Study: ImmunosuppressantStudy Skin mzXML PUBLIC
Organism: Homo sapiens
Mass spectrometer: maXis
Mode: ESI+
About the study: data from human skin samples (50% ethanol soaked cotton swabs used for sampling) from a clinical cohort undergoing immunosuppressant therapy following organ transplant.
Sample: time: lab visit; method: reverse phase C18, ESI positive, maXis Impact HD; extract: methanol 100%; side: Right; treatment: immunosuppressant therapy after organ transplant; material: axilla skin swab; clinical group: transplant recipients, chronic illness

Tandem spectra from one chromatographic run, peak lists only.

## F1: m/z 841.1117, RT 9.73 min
115.112 <435>
118.093 <295>
173.154 <999>
175.132 <321>
231.196 <431>
233.177 <358>
255.154 <199>
289.233 <188>
311.220 <269>
371.243 <206>
427.307 <173>
429.277 <321>
446.314 <184>
487.328 <232>
814.563 <737>
815.080 <457>
815.582 <184>
841.108 <210>

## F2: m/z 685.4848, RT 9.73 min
87.042 <673>
117.091 <992>
175.129 <405>
195.973 <326>
203.130 <340>
233.178 <615>
255.151 <507>
291.209 <456>
331.211 <572>
341.198 <311>
371.242 <304>
389.248 <579>
430.276 <355>
444.263 <304>
447.289 <999>
448.300 <304>
591.368 <398>
622.405 <340>

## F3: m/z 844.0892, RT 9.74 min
99.082 <64>
173.154 <87>
174.156 <110>
175.132 <59>
185.133 <67>
231.194 <77>
347.273 <83>
369.263 <95>
371.242 <59>
447.286 <57>
601.448 <58>
602.416 <56>
814.579 <285>
815.067 <243>
815.578 <151>
841.583 <69>
841.906 <85>
844.091 <999>

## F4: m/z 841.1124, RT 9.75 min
99.082 <205>
115.111 <515>
117.092 <315>
173.154 <999>
174.159 <255>
175.135 <107>
214.152 <131>
231.196 <312>
233.171 <378>
255.155 <107>
289.236 <204>
311.218 <105>
313.202 <129>
371.243 <331>
429.281 <299>
487.326 <137>
814.568 <147>
841.111 <109>

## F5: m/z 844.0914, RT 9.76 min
115.111 <81>
173.153 <170>
174.157 <37>
185.133 <32>
214.152 <27>
231.196 <61>
233.173 <33>
311.216 <32>
347.277 <33>
387.267 <32>
427.302 <32>
429.287 <41>
485.342 <27>
487.320 <32>
814.575 <73>
841.615 <30>
841.906 <35>
844.094 <999>

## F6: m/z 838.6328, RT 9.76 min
87.045 <151>
115.114 <309>
117.092 <236>
173.153 <999>
175.134 <197>
214.156 <102>
231.197 <449>
233.174 <244>
295.899 <106>
347.275 <210>
369.259 <210>
371.238 <142>
387.271 <126>
429.281 <203>
485.347 <128>
543.384 <108>
545.368 <142>
601.421 <126>

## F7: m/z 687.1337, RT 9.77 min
97.064 <125>
117.092 <123>
177.114 <85>
204.128 <113>
253.821 <97>
255.157 <89>
313.196 <103>
389.250 <105>
417.248 <91>
429.275 <99>
505.339 <113>
622.145 <89>
642.455 <89>
679.464 <109>
680.470 <97>
684.952 <146>
685.438 <267>
687.132 <999>

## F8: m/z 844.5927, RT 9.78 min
115.111 <88>
117.091 <70>
173.153 <192>
174.158 <33>
185.135 <45>
214.155 <35>
231.196 <91>
243.175 <38>
289.234 <35>
313.203 <32>
369.260 <57>
371.240 <64>
429.280 <53>
485.346 <30>
487.319 <39>
488.323 <30>
601.425 <32>
844.593 <999>

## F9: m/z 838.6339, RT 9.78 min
115.112 <408>
117.091 <290>
159.138 <76>
173.153 <999>
174.156 <106>
175.133 <193>
231.194 <471>
233.175 <216>
234.178 <82>
249.206 <78>
289.237 <112>
311.217 <91>
347.277 <126>
369.262 <149>
371.237 <144>
429.279 <127>
445.312 <82>
487.320 <88>

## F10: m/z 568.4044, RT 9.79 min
115.075 <380>
115.110 <327>
161.132 <318>
173.155 <416>
193.138 <310>
299.305 <566>
310.310 <380>
371.233 <433>
408.282 <345>
543.372 <398>
546.059 <433>
553.386 <380>
563.387 <999>
566.617 <371>

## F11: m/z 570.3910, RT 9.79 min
158.963 <99>
173.150 <114>
231.200 <67>
237.109 <60>
311.181 <69>
313.198 <137>
387.269 <75>
389.244 <74>
408.785 <64>
445.301 <67>
485.334 <62>
487.321 <114>
552.383 <86>
564.369 <62>
570.391 <999>

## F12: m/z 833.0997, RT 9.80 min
115.111 <294>
173.154 <999>
174.161 <140>
175.133 <148>
231.192 <236>
233.174 <274>
289.234 <184>
291.210 <129>
313.202 <167>
347.280 <123>
371.239 <324>
372.252 <145>
387.273 <132>
428.300 <121>
429.283 <140>
430.281 <121>
486.356 <121>
487.327 <225>

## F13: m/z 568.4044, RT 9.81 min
115.110 <286>
117.090 <380>
173.153 <999>
174.159 <345>
253.930 <275>
311.226 <286>
369.263 <438>
387.271 <461>
408.274 <304>
427.298 <310>
429.280 <543>
447.309 <275>
503.356 <280>
505.340 <415>
563.381 <362>
564.384 <304>

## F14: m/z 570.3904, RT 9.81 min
173.153 <127>
174.159 <40>
371.244 <58>
430.285 <42>
445.308 <43>
561.403 <47>
563.380 <68>
564.386 <46>
570.392 <999>

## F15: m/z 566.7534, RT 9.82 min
115.113 <473>
173.154 <999>
255.153 <391>
282.278 <374>
295.893 <374>
310.315 <450>
371.249 <532>
387.272 <286>
429.285 <584>
437.292 <333>
446.319 <368>
447.296 <415>
467.313 <345>
563.373 <391>

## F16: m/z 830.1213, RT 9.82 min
115.076 <111>
115.112 <500>
117.092 <280>
173.153 <999>
174.158 <190>
175.133 <118>
231.196 <290>
233.173 <322>
289.234 <183>
313.195 <107>
369.265 <100>
371.236 <135>
387.272 <91>
429.278 <116>
503.356 <93>
543.381 <97>
601.425 <118>
619.437 <113>

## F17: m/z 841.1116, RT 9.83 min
115.112 <548>
117.091 <209>
173.153 <999>
174.157 <135>
175.132 <91>
185.134 <208>
214.156 <229>
231.195 <469>
233.174 <199>
243.174 <107>
289.238 <179>
311.218 <94>
369.260 <103>
371.239 <178>
429.281 <123>
487.323 <99>
543.387 <91>
841.109 <78>

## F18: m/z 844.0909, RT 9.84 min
115.111 <33>
117.090 <9>
173.153 <79>
174.157 <9>
185.134 <25>
214.155 <23>
231.194 <30>
233.176 <9>
243.172 <13>
289.236 <12>
311.218 <8>
369.261 <11>
371.240 <17>
387.272 <9>
429.281 <16>
543.386 <12>
841.609 <8>
844.091 <999>

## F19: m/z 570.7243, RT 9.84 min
173.152 <151>
174.152 <66>
255.151 <64>
311.227 <76>
369.264 <136>
371.241 <101>
389.251 <61>
429.284 <133>
445.312 <99>
487.317 <63>
561.385 <83>
563.378 <80>
570.724 <999>

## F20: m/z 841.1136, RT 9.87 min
115.112 <467>
117.091 <249>
173.154 <999>
174.157 <147>
175.132 <139>
185.134 <299>
214.155 <379>
231.195 <460>
233.175 <183>
243.176 <118>
289.237 <158>
311.218 <101>
369.262 <144>
371.239 <143>
387.272 <94>
429.281 <218>
543.386 <96>
841.115 <97>

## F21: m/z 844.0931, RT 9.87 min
115.112 <24>
117.092 <13>
173.154 <63>
174.158 <10>
185.134 <27>
214.155 <25>
231.195 <25>
233.177 <8>
243.176 <9>
289.236 <8>
311.220 <9>
369.262 <8>
371.240 <10>
429.282 <13>
445.311 <7>
487.321 <6>
841.612 <9>
844.093 <999>

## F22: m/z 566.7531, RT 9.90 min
173.155 <999>
231.193 <493>
311.220 <289>
313.198 <339>
369.259 <418>
371.238 <334>
408.281 <334>
429.284 <527>
495.844 <251>
554.867 <247>
561.400 <276>
563.377 <456>
564.377 <426>

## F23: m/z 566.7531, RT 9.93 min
115.113 <243>
173.151 <999>
175.132 <252>
226.950 <283>
231.197 <248>
282.281 <248>
311.222 <349>
369.262 <530>
370.261 <283>
371.236 <447>
429.281 <827>
467.311 <274>
563.380 <407>
564.377 <385>
